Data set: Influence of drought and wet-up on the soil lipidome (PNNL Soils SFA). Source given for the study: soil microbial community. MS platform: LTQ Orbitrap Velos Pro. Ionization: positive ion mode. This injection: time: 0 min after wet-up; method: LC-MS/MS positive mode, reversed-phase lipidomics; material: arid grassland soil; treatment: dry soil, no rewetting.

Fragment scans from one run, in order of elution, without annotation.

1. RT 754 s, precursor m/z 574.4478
258.2270; 13 | 334.2418; 64 | 352.2314; 100 | 555.5139; 12 | 556.4807; 75 |
557.4985; 3 | 574.4535; 84

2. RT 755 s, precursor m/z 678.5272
245.1408; 9 | 358.3781; 7 | 435.3581; 7 | 453.3207; 3 | 548.4382; 15 |
566.4434; 100 | 580.5520; 2 | 619.5095; 9 | 623.4692; 3 | 643.5991; 5 |
651.5090; 4 | 660.7294; 17 | 661.6171; 42 | 662.5557; 5

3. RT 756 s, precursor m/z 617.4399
145.0099; 16 | 177.0208; 100 | 177.8234; 2 | 251.0487; 10 | 423.4162; 3 |
543.4444; 4 | 549.4608; 4 | 599.5266; 10

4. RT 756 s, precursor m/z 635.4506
423.3075; 3 | 499.3729; 4 | 511.2445; 10 | 533.4039; 4 | 547.4058; 3 |
549.3649; 5 | 566.5172; 4 | 567.3748; 33 | 579.4199; 6 | 589.5061; 3 |
599.5263; 10 | 603.3732; 4 | 617.4506; 100 | 618.4164; 11

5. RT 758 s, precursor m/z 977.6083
311.0851; 15 | 424.1943; 19 | 465.3670; 12 | 513.2702; 97 | 582.3156; 37 |
628.4332; 29 | 646.3791; 18 | 775.4629; 32 | 793.4300; 26 | 888.5084; 30 |
905.9583; 12 | 906.6288; 100 | 949.6401; 53 | 959.6799; 55

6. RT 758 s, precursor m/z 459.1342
149.0446; 3 | 163.0603; 20 | 221.0840; 11 | 237.0788; 100 | 266.9987; 4 |
281.0505; 6 | 285.0089; 2 | 299.0615; 2 | 355.0693; 10

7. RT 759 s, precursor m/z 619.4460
145.0281; 7 | 146.0315; 4 | 177.0542; 100 | 178.0576; 64 | 179.0595; 18 |
195.0649; 2 | 619.4462; 73

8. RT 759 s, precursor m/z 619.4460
144.9475; 13 | 145.9333; 8 | 176.9842; 100 | 177.9689; 56 | 178.9854; 17 |
251.0211; 21 | 252.0271; 16 | 253.0424; 5 | 424.4283; 5 | 545.4000; 5 |
551.4547; 3 | 563.4380; 4 | 600.7482; 7 | 601.4971; 38

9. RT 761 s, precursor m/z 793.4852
177.0005; 87 | 311.0543; 31 | 353.1093; 14 | 599.5345; 9 | 617.4917; 89 |
659.4912; 10 | 669.5710; 12 | 719.4529; 14 | 733.4755; 9 | 737.5276; 6 |
757.6264; 14 | 761.6256; 6 | 774.8764; 14 | 775.6628; 100

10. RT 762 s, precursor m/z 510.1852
237.0632; 12 | 238.1046; 5 | 239.0432; 12 | 313.1033; 2 | 460.3605; 5 |
461.1707; 100 | 492.4881; 12 | 493.5540; 3

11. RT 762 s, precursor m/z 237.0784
81.0838; 2 | 137.1260; 3 | 149.1136; 5 | 155.1116; 4 | 159.1819; 4 |
163.1852; 6 | 177.1255; 6 | 193.1717; 2 | 193.8047; 4 | 195.1215; 28 |
201.1256; 13 | 218.1364; 9 | 219.0937; 100

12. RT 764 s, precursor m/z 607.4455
282.3087; 3 | 352.3111; 3 | 353.2143; 2 | 354.2278; 5 | 482.4529; 3 |
548.8251; 4 | 549.5912; 14 | 550.4158; 100 | 552.3673; 6 | 572.5195; 6 |
589.5313; 11 | 590.5012; 72 | 591.4396; 7

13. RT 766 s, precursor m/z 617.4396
144.9980; 12 | 177.0202; 100 | 251.0772; 9 | 423.4136; 2 | 543.4714; 4 |
599.4901; 5

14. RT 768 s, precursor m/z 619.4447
145.0280; 7 | 146.0312; 3 | 177.0541; 100 | 178.0575; 63 | 179.0595; 18 |
195.0648; 3 | 334.2401; 3 | 335.2431; 3 | 343.1898; 3 | 601.4697; 4 |
619.4439; 36

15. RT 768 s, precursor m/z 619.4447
144.9661; 12 | 145.9473; 5 | 176.9924; 81 | 177.9956; 46 | 179.0358; 18 |
251.0345; 8 | 252.1588; 7 | 495.3434; 19 | 551.4402; 19 | 561.4794; 7 |
563.3420; 8 | 583.4629; 8 | 600.8033; 12 | 601.5099; 100

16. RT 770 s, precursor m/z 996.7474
278.1680; 6 | 718.4321; 5 | 928.7464; 4 | 937.0343; 5 | 938.6537; 6 |
943.7919; 6 | 952.6838; 7 | 960.5867; 21 | 961.8557; 16 | 964.4696; 9 |
968.6649; 5 | 978.0319; 18 | 978.8535; 100 | 979.6980; 22

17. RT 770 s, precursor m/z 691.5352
231.1359; 13 | 245.1314; 4 | 344.2419; 9 | 447.3814; 4 | 461.3725; 10 |
560.4589; 18 | 574.5754; 5 | 578.4348; 100 | 591.8123; 5 | 592.5028; 33 |
655.5763; 5 | 663.5906; 5 | 672.5984; 10 | 673.5621; 42

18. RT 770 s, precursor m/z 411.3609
257.2528; 3 | 271.2271; 4 | 275.2288; 4 | 285.1754; 4 | 289.0917; 34 |
327.2753; 6 | 341.1533; 8 | 355.1898; 16 | 375.2420; 9 | 383.3988; 5 |
392.3755; 11 | 393.3149; 100 | 394.3242; 5 | 411.3578; 52

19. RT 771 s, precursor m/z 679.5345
227.1368; 2 | 245.1425; 11 | 358.2606; 9 | 435.3625; 7 | 453.3562; 2 |
548.5087; 13 | 565.1584; 2 | 566.4800; 100 | 651.5389; 4 | 660.7350; 4 |
661.6213; 12

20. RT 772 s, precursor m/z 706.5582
425.4525; 3 | 427.4240; 7 | 428.4068; 3 | 441.3334; 3 | 509.4927; 4 |
592.6249; 4 | 593.5574; 4 | 638.5140; 3 | 669.6281; 7 | 670.7048; 10 |
671.7427; 3 | 687.6691; 87 | 688.6371; 100 | 689.6702; 4

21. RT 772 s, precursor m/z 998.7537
719.2489; 5 | 720.3731; 8 | 930.6685; 6 | 938.6572; 8 | 940.7571; 7 |
954.7736; 7 | 962.7917; 18 | 963.7211; 9 | 965.9133; 4 | 966.6936; 11 |
970.7861; 4 | 980.0267; 36 | 980.7669; 100 | 981.8881; 20

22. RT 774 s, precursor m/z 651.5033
203.0753; 9 | 316.2031; 9 | 449.3646; 28 | 520.4508; 15 | 537.8143; 8 |
538.4545; 100 | 623.4510; 5 | 633.5344; 11

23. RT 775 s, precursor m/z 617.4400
144.9948; 13 | 176.9995; 100 | 251.0391; 8 | 423.3521; 3 | 493.3191; 3 |
543.4393; 4 | 549.3593; 12 | 581.5486; 5 | 598.8137; 4 | 599.5424; 34

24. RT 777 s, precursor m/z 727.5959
250.1573; 12 | 252.2080; 6 | 372.3521; 13 | 498.4672; 6 | 538.5353; 5 |
606.6428; 19 | 628.5880; 16 | 646.5981; 100 | 678.6538; 20 | 691.6276; 13 |
695.5990; 5 | 708.7303; 37 | 709.6313; 86 | 710.4898; 13

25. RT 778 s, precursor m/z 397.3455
243.1365; 4 | 257.1461; 5 | 271.1222; 8 | 285.2106; 4 | 295.1768; 5 |
299.2038; 4 | 313.2362; 11 | 327.1891; 5 | 329.0821; 3 | 337.2546; 7 |
339.2684; 3 | 341.2298; 21 | 355.3786; 3 | 379.3192; 100

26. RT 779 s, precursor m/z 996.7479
718.4541; 7 | 860.5145; 6 | 928.5793; 4 | 938.6910; 6 | 943.7095; 5 |
952.8200; 7 | 960.7646; 21 | 961.8007; 10 | 964.6848; 11 | 965.6490; 5 |
978.0200; 16 | 978.7202; 100 | 979.6968; 25 | 996.7416; 61

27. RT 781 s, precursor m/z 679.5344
227.1330; 3 | 245.1227; 15 | 358.2563; 11 | 435.3594; 10 | 453.2806; 2 |
548.4507; 16 | 565.8599; 11 | 566.4889; 100 | 567.0892; 2 | 580.5756; 3 |
651.6068; 3 | 661.5773; 13

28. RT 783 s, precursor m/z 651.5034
203.0584; 8 | 316.2495; 8 | 449.3352; 24 | 520.3959; 13 | 538.3782; 100 |
583.3483; 7 | 623.4973; 4 | 633.4880; 16

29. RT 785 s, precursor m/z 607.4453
352.3498; 2 | 353.3076; 2 | 481.3852; 4 | 539.4598; 3 | 547.3348; 3 |
549.3733; 100 | 551.3340; 5 | 560.5049; 5 | 561.5261; 5 | 565.6553; 2 |
571.5338; 4 | 588.5159; 17 | 589.5244; 59 | 590.4709; 5

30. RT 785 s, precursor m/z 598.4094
332.1893; 41 | 343.1926; 7 | 393.2209; 14 | 411.1540; 23 | 461.2531; 18 |
479.3388; 14 | 495.2933; 6 | 513.2728; 55 | 516.5297; 18 | 562.6281; 10 |
563.4388; 8 | 579.6688; 27 | 580.5178; 100 | 581.3465; 64
